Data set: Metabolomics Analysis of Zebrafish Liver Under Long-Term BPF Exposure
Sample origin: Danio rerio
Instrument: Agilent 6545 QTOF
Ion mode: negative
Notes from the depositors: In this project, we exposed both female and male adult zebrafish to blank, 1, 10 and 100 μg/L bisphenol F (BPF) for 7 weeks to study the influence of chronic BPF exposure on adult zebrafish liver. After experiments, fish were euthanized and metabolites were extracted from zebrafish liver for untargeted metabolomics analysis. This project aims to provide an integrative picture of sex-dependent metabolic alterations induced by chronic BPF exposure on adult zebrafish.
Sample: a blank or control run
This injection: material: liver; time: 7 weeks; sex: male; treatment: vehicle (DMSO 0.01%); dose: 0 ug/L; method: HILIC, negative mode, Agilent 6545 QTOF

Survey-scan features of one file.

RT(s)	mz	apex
22	196.0	3.0e2
29	119.0	1.1e4
31	491.0	2.8e2
35	103.0	7.4e2
36	270.9	5.5e2
36	143.1	5.1e2
37	311.1	7.6e2
37	83.0	7.1e2
38	115.1	6.5e2
38	101.0	3.9e2
40	293.2	4.2e2
41	136.0	3.7e2
42	89.0	8.3e2
44	104.0	1.8e3
44	101.1	4.0e2
45	87.0	4.9e2
45	194.9	3.6e2
46	208.9	8.6e2
46	343.1	5.4e2
46	157.1	4.9e2
46	474.8	2.9e2
48	173.0	3.3e3
48	336.9	1.4e3
48	169.1	7.2e2
48	258.9	5.1e2
48	238.1	3.8e2
48	411.1	3.3e2
49	171.0	7.0e2
49	154.9	5.1e2
49	414.9	3.8e2
53	683.3	1.0e3
54	865.5	3.7e4
54	509.3	2.3e4
54	499.2	7.1e2
55	339.2	6.6e3
55	298.9	2.3e3
55	319.2	9.3e2
55	279.2	7.9e2
55	495.1	7.7e2
55	489.3	7.3e2
55	337.2	6.7e2
55	485.1	6.7e2
56	321.2	1.4e4
56	325.2	1.2e4
56	265.1	5.1e3
56	773.5	4.4e2
57	473.3	9.0e3
57	605.4	2.7e3
57	535.3	9.6e2
57	719.5	6.9e2
57	434.2	3.8e2
58	327.2	2.4e4
58	229.1	2.5e3
58	309.3	7.9e2
58	143.1	5.3e2
58	860.5	4.0e2
58	93.0	3.1e2
59	249.0	5.0e4
59	279.2	1.2e4
59	834.5	7.1e3
59	301.2	3.5e3
59	806.5	3.3e3
59	303.2	1.4e3
59	269.2	7.6e2
59	115.1	6.5e2
59	712.3	6.3e2
59	407.3	6.0e2
59	684.4	5.2e2
59	591.4	3.7e2
59	820.5	3.3e2
59	848.5	3.2e2
59	238.1	2.9e2
60	885.6	2.2e4
60	883.5	1.7e4
60	311.2	1.5e4
60	297.2	6.0e3
60	305.2	3.2e3
60	881.5	2.9e3
60	312.2	2.5e3
60	909.6	1.8e3
60	429.4	1.3e3
60	461.4	1.3e3
60	911.6	1.2e3
60	362.2	1.2e3
60	697.3	1.1e3
60	907.5	1.0e3
60	855.5	9.4e2
60	445.4	8.3e2
60	309.2	8.1e2
60	470.2	7.4e2
60	655.4	6.3e2
60	378.2	6.3e2
60	454.2	4.6e2
60	740.3	4.1e2
60	832.5	3.3e2
61	293.2	5.4e4
61	515.3	6.1e3
61	857.5	1.7e3
61	269.1	1.0e3
61	694.6	9.2e2
